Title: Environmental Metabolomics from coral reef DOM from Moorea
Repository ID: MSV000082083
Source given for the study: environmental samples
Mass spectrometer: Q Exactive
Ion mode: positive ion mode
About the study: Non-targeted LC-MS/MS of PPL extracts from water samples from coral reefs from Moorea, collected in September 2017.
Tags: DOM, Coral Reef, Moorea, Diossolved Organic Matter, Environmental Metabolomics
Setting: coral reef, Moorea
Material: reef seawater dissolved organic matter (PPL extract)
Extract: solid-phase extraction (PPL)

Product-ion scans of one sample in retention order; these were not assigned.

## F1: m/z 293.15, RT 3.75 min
124.076:9 152.071:7 174.092:9 176.107:4 187.112:5 192.102:8 202.123:24 204.139:25 206.103:5 229.121:5 230.118:8 247.143:13 248.128:86 258.113:8 261.124:15 275.138:23 276.123:27 293.150:100

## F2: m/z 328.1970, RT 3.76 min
87.044:3 89.060:26 103.039:3 103.076:3 117.055:100 131.071:2 133.086:15 161.081:8 177.113:6 293.103:2 310.130:2 311.171:15

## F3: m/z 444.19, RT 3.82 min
243.103:29 285.112:31 299.128:29 313.107:29 317.139:36 327.123:37 345.097:33 345.134:64 349.129:28 363.107:51 363.145:67 373.128:41 381.113:38 391.100:42 391.140:86 409.111:57 409.158:100 427.171:28

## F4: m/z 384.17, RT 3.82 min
215.107:23 229.123:21 243.102:20 257.118:27 275.128:26 285.112:34 303.123:48 313.107:20 321.134:45 331.118:61 331.155:21 348.145:20 349.092:24 349.129:100 349.166:19 366.114:25 366.157:40 367.140:69

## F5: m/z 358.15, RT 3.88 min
123.104:22 189.091:22 217.086:25 231.102:30 235.096:20 249.112:23 259.096:27 259.133:20 263.092:25 277.107:62 287.128:18 295.117:49 305.102:52 305.138:35 323.112:100 323.149:32 341.123:56 341.160:19

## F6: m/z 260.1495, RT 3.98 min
105.070:2 107.086:2 111.081:2 123.081:4 150.091:3 151.076:7 165.054:2 165.092:2 168.102:100 179.107:4 182.118:8 186.113:40 200.128:58 207.102:5 225.077:3 225.113:7 242.136:2 243.124:5

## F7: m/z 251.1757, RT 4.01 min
117.055:8 127.076:2 163.124:2 164.131:2 205.084:1 205.121:1 205.170:15 233.165:63 234.113:2 251.176:100

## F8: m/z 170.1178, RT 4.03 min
79.055:40 81.070:14 83.086:60 86.060:12 93.070:19 97.101:100 100.076:6 100.112:13 107.086:95 109.101:10 111.081:5 124.112:51 125.096:94 135.081:44 142.123:31 152.107:12 153.091:18 170.118:70

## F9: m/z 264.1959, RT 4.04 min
93.070:1 98.097:9 105.070:1 107.086:8 121.101:29 123.117:5 124.112:13 149.096:8 167.107:8 204.065:1 220.206:4 232.061:2 232.146:2 246.076:1 246.112:1 246.149:1 246.186:2 264.196:100

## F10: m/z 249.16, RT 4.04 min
133.101:2 158.061:2 161.065:2 161.096:2 176.107:2 183.078:2 188.131:2 189.090:2 203.105:2 203.155:7 204.102:3 204.139:3 205.091:4 216.126:5 227.104:9 231.150:84 233.069:2 249.160:100

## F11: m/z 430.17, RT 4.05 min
212.119:38 285.113:31 289.107:34 303.123:45 313.107:26 317.103:31 321.134:26 331.118:56 331.155:35 335.113:29 349.129:81 359.112:36 359.150:30 367.140:43 377.124:77 377.162:37 395.132:100 413.146:39

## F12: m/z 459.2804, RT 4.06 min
87.044:8 89.060:100 131.070:2 133.086:57 177.112:11 212.119:5

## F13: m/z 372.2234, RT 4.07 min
87.044:3 89.060:30 103.039:3 117.055:100 133.086:23 161.081:10 177.112:6 319.118:2 337.129:3 355.197:10 372.219:6

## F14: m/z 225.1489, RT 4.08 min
93.070:3 105.070:5 107.086:13 109.065:3 119.086:5 123.081:3 133.101:5 137.096:14 161.096:5 165.091:3 165.128:6 167.107:3 179.107:4 189.127:3 193.122:5 194.130:3 207.101:4 225.149:100

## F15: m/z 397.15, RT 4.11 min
157.102:49 201.091:43 227.108:47 229.123:46 241.123:47 259.097:42 269.118:46 273.113:65 287.128:60 301.107:55 315.123:80 319.121:44 333.134:88 351.147:44 361.130:78 379.142:100 380.134:53 397.147:94

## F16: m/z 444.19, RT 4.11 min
212.119:53 257.118:32 285.113:31 299.128:33 303.123:37 317.139:44 327.123:37 331.118:40 345.134:88 349.129:36 363.107:46 363.145:78 373.128:43 381.160:32 391.141:100 409.109:36 409.155:99 427.166:42

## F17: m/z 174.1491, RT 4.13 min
79.055:12 81.070:44 83.049:13 86.060:10 93.070:38 95.086:23 97.065:25 97.101:56 100.076:15 111.117:21 114.091:5 114.128:6 121.101:67 132.066:3 139.112:100 156.139:20 157.123:4 174.149:5

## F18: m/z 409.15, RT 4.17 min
109.065:27 157.102:27 173.097:29 211.112:26 243.102:30 257.117:28 267.102:26 285.113:39 299.128:42 327.124:45 327.160:26 331.120:31 345.134:63 363.147:34 373.127:44 377.132:28 391.140:86 409.153:100

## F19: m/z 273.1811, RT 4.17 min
96.081:54 97.065:8 100.076:13 111.044:14 114.092:100 128.071:17 129.091:42 146.118:14 177.091:8 178.123:15 180.139:9 181.086:6 195.102:6 206.118:50 224.129:88 228.160:38 241.163:6 256.155:99

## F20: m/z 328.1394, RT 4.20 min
84.081:18 140.107:100 153.019:14 171.029:14 247.097:16 247.133:13 250.108:14 265.107:21 275.091:15 275.127:19 292.119:15 293.102:32 293.138:29 296.112:26 310.129:29 311.112:35 311.149:22 328.142:24

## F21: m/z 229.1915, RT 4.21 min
83.086:3 86.060:5 100.112:83 117.139:4 156.139:52 173.165:100 211.181:6 229.191:40

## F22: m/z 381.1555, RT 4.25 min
157.101:36 173.096:36 187.112:33 201.090:32 215.107:39 229.122:39 243.101:33 257.118:39 271.134:44 299.128:56 303.125:37 317.106:37 317.140:64 335.153:32 345.135:70 349.139:54 363.149:86 381.159:100

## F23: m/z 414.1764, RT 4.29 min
241.123:18 255.103:19 269.117:18 271.134:18 273.112:27 287.128:34 301.107:23 305.139:22 315.123:47 315.159:21 319.119:28 333.134:58 343.118:31 351.145:41 361.129:69 361.166:27 379.139:100 397.151:46

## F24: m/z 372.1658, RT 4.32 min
99.044:17 196.134:54 203.106:18 231.102:24 245.118:33 247.134:17 263.128:18 273.112:35 277.108:24 291.123:55 301.107:22 309.133:45 319.118:58 319.154:29 323.196:19 337.129:100 337.166:27 355.139:54

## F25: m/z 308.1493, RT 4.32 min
202.123:3 230.118:27 258.112:6 262.144:11 276.123:13 290.139:100 308.150:73

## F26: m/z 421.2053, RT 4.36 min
83.049:8 95.050:9 105.070:7 107.086:7 109.065:8 121.065:6 137.060:6 147.081:7 189.092:7 311.128:8 339.121:9 357.133:12 375.147:9 385.125:10 389.171:7 403.138:15 403.184:11 421.201:100

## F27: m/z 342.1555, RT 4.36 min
215.107:25 218.118:21 233.118:20 236.128:67 243.102:20 247.097:35 261.113:44 264.123:60 279.123:52 289.107:38 289.143:27 292.118:65 307.118:91 307.154:29 310.129:100 324.145:42 325.129:72 342.160:33

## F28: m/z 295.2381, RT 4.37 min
105.070:7 117.055:9 119.086:6 131.086:6 145.101:8 161.096:6 175.075:6 189.091:11 189.127:7 203.107:8 217.086:7 231.101:9 249.111:8 277.081:10 277.110:9 277.150:7 278.162:11 295.239:100

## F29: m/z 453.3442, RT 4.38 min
96.081:12 113.107:6 114.092:34 208.181:3 209.165:39 226.192:11 227.176:5 228.160:8 321.265:2 322.249:37 339.276:3 340.260:5 435.334:72 453.344:100

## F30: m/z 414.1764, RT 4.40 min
215.107:19 245.118:21 255.103:22 269.117:23 273.112:27 287.128:35 301.107:27 305.138:22 315.123:48 319.118:26 333.134:68 343.118:29 351.145:44 361.128:74 361.166:28 379.100:23 379.139:100 397.150:55

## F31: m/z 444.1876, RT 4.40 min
257.117:28 285.112:29 299.128:28 303.123:30 317.139:35 327.122:28 331.117:31 345.134:57 349.128:30 363.144:63 373.128:46 381.110:23 381.159:37 391.138:93 391.178:24 409.152:100 427.165:30 444.189:22

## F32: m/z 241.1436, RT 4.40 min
81.070:5 85.029:15 101.023:84 107.086:12 109.065:11 121.065:9 121.101:13 123.081:6 123.117:34 125.096:9 139.112:8 149.060:5 165.091:19 167.071:7 167.107:5 205.123:7 223.133:100 241.144:43

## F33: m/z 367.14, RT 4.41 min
164.071:54 187.111:42 201.091:42 215.107:55 229.122:51 243.102:47 257.117:60 275.128:68 285.113:51 285.149:42 303.123:81 321.135:55 331.118:61 331.155:57 335.124:49 349.131:76 349.169:51 367.143:100

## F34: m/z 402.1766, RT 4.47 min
215.108:28 243.102:29 261.113:30 275.128:35 279.123:27 289.107:38 303.123:68 307.118:33 321.134:77 325.129:27 331.117:36 339.144:50 349.128:88 349.166:35 367.101:28 367.139:100 367.177:28 385.151:40

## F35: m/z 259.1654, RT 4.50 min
88.112:72 93.070:49 107.086:52 109.065:52 121.065:67 123.081:56 130.050:53 135.081:61 139.075:58 149.060:54 149.097:44 154.123:70 163.075:60 181.086:100 195.102:79 209.082:49 213.160:46 223.097:56

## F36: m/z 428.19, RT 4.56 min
283.133:28 287.128:38 301.144:41 311.128:31 315.122:36 329.139:69 333.134:33 347.113:50 347.150:68 357.133:42 365.121:33 365.163:42 375.106:37 375.145:88 393.116:52 393.156:100 411.127:36 411.166:44

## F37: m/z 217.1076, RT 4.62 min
83.049:17 89.060:11 93.070:5 101.060:15 111.044:67 121.065:5 125.060:5 127.076:6 129.055:19 131.086:5 139.075:7 143.086:7 155.071:100 157.102:8 171.117:8 173.081:94 199.097:11 217.107:66

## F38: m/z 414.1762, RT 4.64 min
99.044:24 227.107:22 273.113:27 287.128:36 301.107:19 305.138:19 315.123:36 315.159:22 319.118:28 333.134:61 337.129:22 343.118:23 351.145:42 361.128:60 361.166:35 379.139:100 379.178:24 397.149:45

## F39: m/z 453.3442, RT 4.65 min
83.086:3 100.112:29 111.044:2 127.087:2 128.071:3 139.087:4 182.154:8 209.165:29 210.149:26 226.192:10 227.176:2 228.160:2 326.280:5 335.244:2 336.228:10 417.323:2 435.334:34 453.344:100

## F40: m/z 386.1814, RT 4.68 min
89.060:51 133.086:18 147.102:25 245.118:22 259.133:31 273.113:19 287.128:36 291.123:26 305.102:21 305.138:57 315.123:24 323.113:24 323.149:33 333.134:65 351.107:30 351.145:100 369.117:18 369.155:42

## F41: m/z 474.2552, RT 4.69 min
87.044:5 89.060:6 103.039:52 103.075:7 117.055:100 127.076:2 131.070:2 133.086:5 147.065:5 147.102:3 161.081:11 235.118:3

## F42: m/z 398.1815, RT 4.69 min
118.086:18 229.123:20 243.139:19 257.118:22 271.133:27 289.144:24 299.128:33 303.123:19 317.139:60 327.122:19 335.149:47 345.134:55 345.171:22 363.107:20 363.144:100 363.182:18 381.156:83 398.182:32

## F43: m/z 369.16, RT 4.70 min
185.097:48 187.112:45 189.091:51 199.113:47 203.107:54 217.122:50 227.107:57 231.102:57 241.123:45 245.118:56 259.133:65 273.113:52 287.128:87 291.124:51 305.139:78 333.134:96 351.146:100 352.143:57

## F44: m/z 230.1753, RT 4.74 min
84.081:2 112.112:29 130.123:32 174.113:100 230.175:36

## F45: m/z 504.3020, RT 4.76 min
87.044:4 89.060:37 117.055:100 133.086:25 161.081:11 177.112:7 487.275:4

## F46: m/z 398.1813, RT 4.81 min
229.122:20 257.117:23 271.133:26 285.112:17 289.143:26 299.128:38 303.123:22 317.139:63 327.123:24 331.117:19 335.149:47 345.134:68 345.170:23 363.107:20 363.144:100 363.182:22 381.155:69 398.179:22

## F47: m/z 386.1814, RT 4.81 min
114.092:19 242.175:42 245.117:26 259.133:25 273.113:22 277.144:23 287.129:42 291.123:25 305.103:20 305.139:62 315.123:22 323.113:21 323.150:39 333.134:65 333.171:20 351.107:26 351.146:100 369.156:48

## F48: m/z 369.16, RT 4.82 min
83.049:51 173.096:55 189.091:50 199.112:52 217.122:51 227.107:48 231.103:57 245.117:74 259.133:58 273.113:63 287.128:91 291.124:55 305.139:95 315.123:53 333.134:81 334.134:52 351.146:100 352.144:52

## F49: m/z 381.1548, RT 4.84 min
109.065:38 183.117:38 185.133:38 187.112:40 199.112:39 211.112:39 215.107:51 229.123:53 257.117:45 271.133:58 299.128:61 303.123:40 317.140:74 335.151:46 345.134:79 349.139:39 363.144:84 381.156:100

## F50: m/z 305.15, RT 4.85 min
93.070:3 122.060:4 124.076:5 136.076:65 152.071:26 157.101:4 164.071:100 170.082:5 171.117:3 182.081:20 185.096:3 199.112:4 241.124:3 259.132:5 273.123:3 277.155:5 287.135:8 287.167:3

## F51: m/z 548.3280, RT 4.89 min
87.044:11 89.060:55 99.081:3 103.039:3 117.055:100 131.071:3 133.086:36 161.081:9 175.097:2 177.112:10 447.348:2 531.303:2

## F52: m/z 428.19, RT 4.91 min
241.123:24 269.117:28 283.133:25 287.128:31 301.143:40 315.123:35 329.139:52 333.134:34 347.112:29 347.149:68 357.133:30 361.128:24 365.160:51 375.144:80 375.183:24 393.116:31 393.155:100 411.168:50

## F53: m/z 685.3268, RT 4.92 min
569.315:10 627.321:22 653.368:1 685.327:100

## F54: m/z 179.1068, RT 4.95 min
81.070:13 91.054:26 93.070:16 105.070:36 107.086:28 109.065:12 119.086:100 121.065:19 123.081:13 133.065:24 133.101:65 136.112:24 137.096:20 151.076:15 151.112:13 161.060:14 161.096:38 179.106:96

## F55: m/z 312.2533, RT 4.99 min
109.101:2 138.128:4 142.123:3 150.128:2 168.139:20 186.149:100 276.232:53 294.243:47 312.253:23

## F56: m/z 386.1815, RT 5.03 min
217.123:18 245.118:26 259.133:23 273.113:25 277.144:24 287.128:37 291.123:27 305.139:61 309.134:19 315.123:24 323.113:19 323.150:39 333.134:64 333.171:24 351.107:19 351.145:100 351.182:18 369.155:45

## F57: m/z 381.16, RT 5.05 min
187.112:33 189.091:33 215.107:32 229.123:42 257.118:42 271.133:41 285.112:37 289.144:33 299.128:50 303.124:35 317.139:64 335.150:41 345.134:53 345.171:41 349.095:33 349.138:32 363.146:80 381.155:100

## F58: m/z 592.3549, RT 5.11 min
87.044:5 89.060:39 117.055:100 133.086:25 161.081:12 177.113:8

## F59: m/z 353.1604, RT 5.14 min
115.039:61 157.102:44 173.096:44 187.112:37 201.091:34 201.128:32 215.107:40 229.086:34 229.123:44 243.138:47 247.132:46 257.117:35 271.133:54 289.143:81 307.154:43 317.138:62 335.150:82 353.160:100

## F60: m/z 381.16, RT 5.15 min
109.065:42 157.102:49 173.097:50 201.091:45 215.108:51 229.122:61 243.138:45 257.117:57 271.133:73 285.112:47 289.144:47 299.128:70 303.123:50 317.139:97 335.150:51 345.134:76 345.170:47 363.146:100

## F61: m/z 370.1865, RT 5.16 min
87.044:17 215.107:22 229.123:24 243.139:22 257.117:17 261.112:17 271.133:35 275.128:24 289.107:25 289.143:69 307.118:26 307.154:39 317.102:19 317.139:55 335.112:42 335.149:100 353.123:34 353.160:65

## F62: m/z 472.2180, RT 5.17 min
299.128:44 331.117:42 341.139:41 345.133:50 355.154:46 359.115:42 359.150:56 373.122:41 373.167:68 377.118:44 391.133:72 391.184:56 401.161:68 409.143:50 419.129:47 419.176:100 437.140:76 437.193:78

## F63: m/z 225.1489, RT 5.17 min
85.029:100 95.086:5 99.044:24 107.086:15 109.065:8 121.101:11 123.081:14 123.117:60 125.096:8 139.112:6 149.096:9 151.076:11 167.107:14 179.107:6 183.138:11 207.102:7 207.138:91 225.149:27

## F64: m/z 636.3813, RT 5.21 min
87.044:6 89.060:39 117.055:100 133.086:24 161.081:10 177.112:6

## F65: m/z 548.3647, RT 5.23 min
81.070:11 87.044:16 89.060:100 99.044:3 99.081:32 107.070:4 131.070:4 133.086:76 143.107:14 177.112:21 187.133:11 195.123:4 221.139:3 231.159:5 239.149:7 249.170:4 283.175:6 531.338:27

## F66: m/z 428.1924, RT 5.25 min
117.055:47 245.118:22 269.118:21 287.128:30 301.144:32 315.122:29 329.138:39 333.134:31 347.150:55 351.145:22 357.134:24 361.128:21 365.160:42 375.144:56 375.182:24 379.139:22 393.155:100 411.167:40

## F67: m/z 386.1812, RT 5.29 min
217.123:20 245.118:27 259.134:30 273.113:26 277.144:22 287.129:37 291.123:39 305.139:65 315.123:19 315.160:23 319.119:24 323.150:42 333.134:66 333.171:31 337.130:26 351.145:100 351.182:28 369.156:50

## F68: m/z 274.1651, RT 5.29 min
123.081:3 150.091:3 151.076:6 168.102:98 182.118:8 200.128:100 242.139:4

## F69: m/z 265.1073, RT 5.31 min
149.024:100 161.060:5 189.055:4 207.066:28 247.132:2 265.107:23

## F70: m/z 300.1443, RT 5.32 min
149.024:100 177.091:3 191.107:3 201.092:3 205.087:3 207.066:18 219.102:13 237.112:3 240.123:2 247.097:9 247.134:3 251.092:2 265.107:50 265.142:4 283.118:9 283.153:3

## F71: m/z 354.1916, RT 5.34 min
173.096:12 175.112:12 255.138:16 259.133:16 273.113:11 273.149:25 275.165:20 283.133:12 291.123:15 291.159:14 301.144:31 319.118:17 319.154:47 322.129:17 336.146:12 337.128:23 337.165:100 354.194:29

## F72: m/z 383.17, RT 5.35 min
109.065:59 119.086:55 133.101:73 157.102:53 173.096:58 213.128:60 227.108:63 255.139:55 259.134:70 273.149:73 287.128:69 301.143:85 319.155:77 347.150:100 348.151:59 365.161:81 366.162:66 383.167:55

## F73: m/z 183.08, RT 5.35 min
95.086:2 98.984:100 123.081:3 127.016:42 155.047:13 183.079:2

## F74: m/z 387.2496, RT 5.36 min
87.044:12 100.112:17 109.065:12 111.044:15 114.092:16 119.086:10 182.154:34 203.106:10 210.149:100 228.160:23 231.102:11 242.175:39 306.141:10 334.136:10 337.212:30 352.147:19 369.240:27 370.160:11
